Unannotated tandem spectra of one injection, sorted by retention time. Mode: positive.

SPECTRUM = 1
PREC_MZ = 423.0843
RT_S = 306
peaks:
137.966: 5 | 230.026: 31 | 239.987: 70 | 261.043: 7 | 285.022: 15
285.038: 23 | 313.027: 100 | 332.039: 16 | 373.057: 44 | 377.000: 18
405.051: 50 | 405.072: 77 | 405.097: 50

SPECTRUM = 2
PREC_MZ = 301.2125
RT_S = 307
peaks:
70.065: 6 | 77.042: 7 | 85.092: 7 | 86.095: 5 | 88.072: 7
103.047: 5 | 121.075: 5 | 136.108: 9 | 138.124: 17 | 156.137: 100
181.094: 43

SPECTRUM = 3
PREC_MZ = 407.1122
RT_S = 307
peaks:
121.992: 8 | 130.999: 8 | 204.033: 5 | 205.995: 9 | 214.051: 16
297.055: 100 | 315.067: 16 | 389.084: 10 | 389.106: 8

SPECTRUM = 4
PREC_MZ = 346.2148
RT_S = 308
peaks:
86.099: 63 | 97.024: 42 | 98.990: 50 | 120.085: 28 | 127.041: 100
130.085: 10 | 145.056: 41 | 180.110: 23 | 219.126: 25 | 226.116: 38

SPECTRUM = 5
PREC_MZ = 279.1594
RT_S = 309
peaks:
65.041: 5 | 93.034: 5 | 121.029: 9 | 149.022: 100 | 201.046: 11

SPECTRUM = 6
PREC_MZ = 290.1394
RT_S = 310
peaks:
55.937: 6 | 105.067: 11 | 129.110: 6 | 157.100: 10 | 170.973: 26
174.092: 28 | 246.110: 100 | 290.143: 31

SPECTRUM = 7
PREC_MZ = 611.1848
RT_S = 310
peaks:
221.092: 18 | 267.011: 20 | 267.993: 5 | 282.055: 15 | 355.059: 8
356.069: 57 | 400.991: 24 | 611.177: 100

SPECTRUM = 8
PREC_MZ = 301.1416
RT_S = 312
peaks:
69.069: 5 | 70.065: 9 | 88.081: 4 | 138.137: 5 | 142.120: 6
156.138: 100 | 181.103: 15 | 197.105: 7 | 283.089: 5

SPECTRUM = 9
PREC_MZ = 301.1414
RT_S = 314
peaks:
69.075: 11 | 70.067: 23 | 88.075: 6 | 135.091: 5 | 138.124: 5
156.137: 100 | 252.990: 6 | 301.139: 100

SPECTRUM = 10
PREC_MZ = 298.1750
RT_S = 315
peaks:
65.041: 5 | 70.067: 32 | 72.939: 5 | 127.083: 24 | 137.073: 14
175.010: 16 | 192.001: 4 | 206.005: 18 | 208.033: 29 | 211.139: 20
249.987: 100 | 266.004: 38 | 266.023: 38 | 266.034: 15 | 281.047: 5
282.024: 10 | 282.044: 80 | 282.059: 70

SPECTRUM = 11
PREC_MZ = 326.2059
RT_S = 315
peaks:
67.059: 6 | 70.068: 73 | 71.086: 5 | 86.097: 4 | 105.070: 5
165.072: 6 | 183.148: 51 | 186.965: 9 | 211.150: 17 | 238.108: 50
280.160: 100 | 280.178: 17 | 308.113: 20

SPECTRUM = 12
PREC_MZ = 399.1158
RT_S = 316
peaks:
125.071: 11 | 129.051: 5 | 192.032: 8 | 199.053: 100 | 399.113: 23

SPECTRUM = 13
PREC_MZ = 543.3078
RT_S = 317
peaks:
72.083: 25 | 166.088: 16 | 265.156: 100 | 279.086: 22 | 279.100: 7

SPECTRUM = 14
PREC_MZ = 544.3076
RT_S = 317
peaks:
72.083: 28 | 120.081: 18 | 166.087: 70 | 205.034: 8 | 265.157: 100
266.155: 77 | 266.169: 39 | 279.100: 49 | 280.069: 9 | 280.089: 14
280.101: 47 | 452.031: 27

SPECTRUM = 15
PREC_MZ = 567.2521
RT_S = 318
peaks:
72.083: 2 | 188.036: 30 | 259.123: 8 | 265.159: 8 | 289.137: 5
303.113: 2 | 317.115: 1 | 319.123: 4 | 468.192: 18 | 523.262: 3
567.255: 100

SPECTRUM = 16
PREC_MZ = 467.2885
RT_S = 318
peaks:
72.083: 31 | 120.079: 4 | 129.098: 11 | 166.083: 16 | 188.029: 7
253.114: 9 | 265.155: 100

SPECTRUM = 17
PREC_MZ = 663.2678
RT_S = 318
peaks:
72.084: 15 | 166.088: 29 | 199.053: 29 | 265.141: 25 | 265.159: 100
399.122: 67 | 456.975: 12 | 571.070: 9 | 663.268: 9

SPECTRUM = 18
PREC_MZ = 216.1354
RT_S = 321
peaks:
53.045: 4 | 55.057: 10 | 70.067: 5 | 71.051: 53 | 72.082: 53
99.044: 100 | 118.085: 16 | 126.091: 10 | 156.073: 7 | 198.109: 31

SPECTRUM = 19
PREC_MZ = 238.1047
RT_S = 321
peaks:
55.935: 24 | 56.057: 3 | 65.040: 3 | 70.963: 7 | 72.939: 32
72.964: 8 | 77.062: 4 | 84.965: 18 | 91.057: 13 | 100.930: 3
107.047: 2 | 115.956: 44 | 116.963: 28 | 118.945: 7 | 128.961: 3
129.969: 3 | 130.063: 8 | 132.079: 3 | 139.036: 35 | 146.975: 8
147.980: 15 | 159.980: 14 | 164.981: 43 | 175.081: 12 | 177.997: 12
192.066: 12 | 194.089: 19 | 238.108: 100

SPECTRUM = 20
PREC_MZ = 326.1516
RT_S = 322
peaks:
70.067: 24 | 71.086: 5 | 105.076: 5 | 110.072: 9 | 169.066: 6
169.966: 8 | 183.089: 100 | 183.149: 25 | 211.146: 7 | 262.153: 15
280.147: 8 | 280.174: 45 | 308.139: 8

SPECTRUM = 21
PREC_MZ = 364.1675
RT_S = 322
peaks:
86.102: 1 | 149.115: 10 | 163.125: 10 | 195.092: 11 | 197.109: 8
267.115: 6 | 364.171: 100

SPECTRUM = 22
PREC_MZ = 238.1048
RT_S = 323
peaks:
55.060: 3 | 70.959: 6 | 72.937: 23 | 73.064: 29 | 86.975: 7
92.054: 7 | 100.931: 8 | 115.959: 16 | 126.951: 6 | 139.036: 54
146.972: 14 | 147.985: 14 | 177.992: 15 | 238.102: 100

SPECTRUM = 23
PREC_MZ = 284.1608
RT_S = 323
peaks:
97.084: 30 | 105.029: 4 | 115.119: 8 | 123.092: 13 | 124.102: 6
149.060: 19 | 183.081: 21 | 196.956: 5 | 238.147: 6 | 266.090: 6
267.156: 13 | 284.165: 100

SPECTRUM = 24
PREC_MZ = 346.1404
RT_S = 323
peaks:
97.026: 5 | 97.038: 6 | 130.060: 16 | 136.013: 16 | 140.043: 5
143.071: 26 | 144.076: 6 | 152.075: 8 | 154.016: 6 | 155.067: 6
156.082: 10 | 158.095: 100 | 159.090: 8 | 168.080: 36 | 169.083: 6
170.054: 10 | 170.065: 6 | 170.093: 6 | 184.088: 6 | 185.104: 41
187.120: 9 | 201.133: 7 | 208.062: 20 | 236.056: 7 | 236.063: 5
254.072: 64 | 329.128: 8 | 346.139: 11

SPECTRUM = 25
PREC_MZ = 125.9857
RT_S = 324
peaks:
55.937: 17 | 55.957: 10 | 67.938: 22 | 71.952: 21 | 72.938: 17
72.942: 8 | 77.040: 12 | 80.046: 12 | 83.077: 16 | 84.960: 100
89.940: 13 | 108.045: 18

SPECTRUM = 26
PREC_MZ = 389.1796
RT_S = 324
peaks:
86.065: 7 | 86.098: 7 | 143.044: 13 | 143.077: 13 | 144.024: 32
144.086: 13 | 156.075: 18 | 158.098: 100 | 167.081: 21 | 168.080: 48
185.113: 22 | 187.123: 7 | 196.073: 24 | 196.080: 22 | 207.033: 19
207.095: 12 | 215.064: 12 | 225.124: 32 | 268.008: 31 | 318.161: 5
356.061: 15 | 356.073: 28 | 372.146: 44 | 389.176: 90

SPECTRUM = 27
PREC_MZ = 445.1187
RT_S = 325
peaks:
73.057: 14 | 147.072: 10 | 207.026: 12 | 207.033: 27 | 283.035: 42
289.003: 14 | 341.012: 77 | 341.025: 100 | 382.095: 29 | 427.216: 35

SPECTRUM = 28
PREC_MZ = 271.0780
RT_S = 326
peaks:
132.083: 5 | 155.069: 5 | 167.076: 44 | 168.081: 100 | 183.089: 12
183.098: 6 | 226.103: 6

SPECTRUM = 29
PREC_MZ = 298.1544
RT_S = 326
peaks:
73.051: 7 | 178.067: 10 | 179.996: 15 | 190.995: 16 | 192.007: 48
206.008: 8 | 248.993: 18 | 249.984: 100 | 252.119: 37 | 253.093: 12
266.009: 25 | 266.033: 19 | 280.118: 6 | 282.042: 42 | 282.061: 61

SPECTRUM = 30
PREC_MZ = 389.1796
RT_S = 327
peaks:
73.049: 10 | 143.067: 6 | 158.095: 40 | 168.088: 16 | 170.096: 7
178.080: 14 | 184.108: 7 | 187.065: 7 | 207.032: 11 | 250.975: 4
251.973: 4 | 266.991: 12 | 267.988: 17 | 268.007: 48 | 282.036: 13
344.162: 9 | 356.066: 100 | 372.163: 10

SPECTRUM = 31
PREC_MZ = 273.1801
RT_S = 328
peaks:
55.936: 6 | 70.067: 33 | 86.099: 8 | 114.093: 100 | 180.981: 8
273.183: 9

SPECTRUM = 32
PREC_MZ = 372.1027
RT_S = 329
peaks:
55.060: 6 | 73.049: 41 | 73.061: 10 | 74.044: 10 | 74.053: 10
129.065: 4 | 133.008: 4 | 143.077: 11 | 148.072: 7 | 158.093: 14
203.998: 11 | 208.010: 16 | 222.936: 11 | 223.929: 8 | 249.986: 10
250.963: 69 | 251.961: 9 | 251.972: 22 | 266.002: 12 | 266.028: 11
267.001: 77 | 268.002: 100 | 269.989: 6 | 281.058: 19 | 282.053: 35
356.053: 11 | 356.079: 87

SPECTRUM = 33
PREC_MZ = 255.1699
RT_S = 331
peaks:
56.054: 19 | 70.067: 100 | 102.055: 14 | 112.110: 30 | 149.903: 8
158.117: 78

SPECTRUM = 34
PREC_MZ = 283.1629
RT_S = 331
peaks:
55.059: 3 | 72.936: 7 | 153.105: 5 | 163.093: 27 | 170.049: 6
283.166: 100

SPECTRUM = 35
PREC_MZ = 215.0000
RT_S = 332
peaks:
117.068: 19 | 129.054: 9 | 130.067: 7 | 140.059: 14 | 141.063: 12
143.071: 18 | 144.068: 8 | 144.080: 37 | 155.067: 38 | 156.074: 6
167.069: 27 | 168.077: 100 | 169.081: 83 | 170.091: 7 | 186.085: 8
197.069: 5

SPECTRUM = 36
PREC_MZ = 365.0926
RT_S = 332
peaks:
112.989: 10 | 115.073: 24 | 129.073: 20 | 143.064: 5 | 143.076: 33
156.079: 17 | 158.100: 100 | 159.103: 74 | 168.086: 23 | 184.090: 6
196.922: 19 | 205.044: 45 | 214.084: 7 | 231.116: 20 | 269.066: 44
275.085: 15 | 293.071: 8 | 347.177: 33

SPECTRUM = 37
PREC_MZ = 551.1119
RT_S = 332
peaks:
127.889: 4 | 130.063: 12 | 143.074: 9 | 144.085: 9 | 158.096: 65
159.099: 20 | 168.085: 5 | 185.105: 10 | 186.116: 10 | 188.075: 10
214.080: 8 | 214.093: 39 | 222.087: 17 | 231.111: 100 | 261.182: 12
269.047: 6 | 269.060: 6 | 321.013: 13 | 348.094: 10 | 459.124: 8
505.062: 34 | 505.145: 13 | 505.167: 13

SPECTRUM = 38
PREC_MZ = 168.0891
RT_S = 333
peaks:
54.987: 10 | 55.938: 14 | 71.950: 34 | 98.973: 14 | 115.056: 20
128.052: 16 | 139.053: 72 | 140.047: 47 | 140.066: 22 | 166.066: 100

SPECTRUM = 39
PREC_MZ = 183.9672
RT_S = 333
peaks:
56.946: 18 | 70.958: 46 | 90.045: 17 | 97.965: 6 | 115.045: 13
115.055: 100 | 116.057: 45 | 128.056: 41 | 140.056: 43 | 168.062: 23
168.070: 31 | 169.067: 39 | 169.079: 16

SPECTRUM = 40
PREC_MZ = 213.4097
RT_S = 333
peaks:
113.038: 5 | 140.051: 80 | 166.053: 10 | 167.061: 100 | 168.080: 5
185.075: 7 | 195.053: 11

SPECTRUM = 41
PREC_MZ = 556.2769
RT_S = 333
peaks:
130.065: 9 | 158.095: 42 | 168.083: 14 | 188.067: 15 | 214.088: 28
231.114: 100 | 396.109: 5

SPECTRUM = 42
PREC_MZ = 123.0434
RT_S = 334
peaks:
50.020: 23 | 51.025: 68 | 55.936: 30 | 62.986: 4 | 65.040: 16
77.038: 100 | 81.936: 17 | 95.046: 14

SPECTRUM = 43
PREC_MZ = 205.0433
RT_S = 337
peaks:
55.061: 8 | 55.936: 18 | 56.946: 11 | 57.075: 8 | 69.072: 9
72.939: 6 | 81.072: 32 | 87.047: 43 | 91.052: 18 | 95.087: 22
100.935: 7 | 109.101: 27 | 113.963: 12 | 121.028: 16 | 128.957: 30
149.023: 100 | 202.011: 5

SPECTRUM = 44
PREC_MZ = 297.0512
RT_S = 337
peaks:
70.960: 17 | 73.049: 15 | 111.988: 5 | 143.014: 24 | 159.011: 6
179.001: 14 | 187.010: 8 | 191.001: 24 | 192.969: 9 | 203.005: 5
205.013: 23 | 207.028: 19 | 207.040: 15 | 215.002: 5 | 248.956: 5
248.986: 89 | 265.014: 62 | 265.027: 20 | 281.048: 100

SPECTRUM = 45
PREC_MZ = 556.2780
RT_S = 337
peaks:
158.089: 10 | 158.098: 10 | 188.075: 4 | 214.079: 27 | 231.111: 100
346.032: 8

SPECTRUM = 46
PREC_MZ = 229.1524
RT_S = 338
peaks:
70.068: 55 | 84.960: 5 | 91.056: 7 | 115.054: 17 | 118.069: 4
118.917: 19 | 119.088: 10 | 127.052: 6 | 136.929: 19 | 137.092: 7
142.063: 5 | 146.061: 13 | 168.068: 10 | 173.039: 5 | 181.083: 15
182.085: 15 | 183.091: 100 | 209.060: 6

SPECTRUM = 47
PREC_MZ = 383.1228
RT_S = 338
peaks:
70.065: 28 | 130.998: 13 | 143.131: 14 | 156.084: 5 | 213.122: 100
266.100: 6

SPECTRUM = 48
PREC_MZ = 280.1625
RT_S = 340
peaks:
57.075: 5 | 93.035: 6 | 121.027: 14 | 122.027: 7 | 149.024: 74
150.028: 100 | 171.031: 8 | 201.040: 9 | 202.049: 20

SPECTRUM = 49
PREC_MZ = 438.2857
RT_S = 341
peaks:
86.098: 62 | 149.026: 8 | 160.133: 100 | 201.047: 6 | 279.091: 20

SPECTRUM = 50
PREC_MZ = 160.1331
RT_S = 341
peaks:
56.053: 21 | 57.060: 16 | 58.069: 5 | 69.072: 64 | 86.098: 100

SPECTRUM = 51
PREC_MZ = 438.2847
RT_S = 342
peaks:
86.098: 41 | 160.131: 100 | 279.088: 12 | 279.102: 9

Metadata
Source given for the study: vinegar
Mass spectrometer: Agilent 5977B,  TripleTOF5600
Material: commercial vinegar
Study: Comprehensive Metabolomic Comparison of Five Cereal Vinegars Using Non-Targeted and Chemical Isotope Labeling LC-MS Analysis
Tags: GC-MS, LC-MS
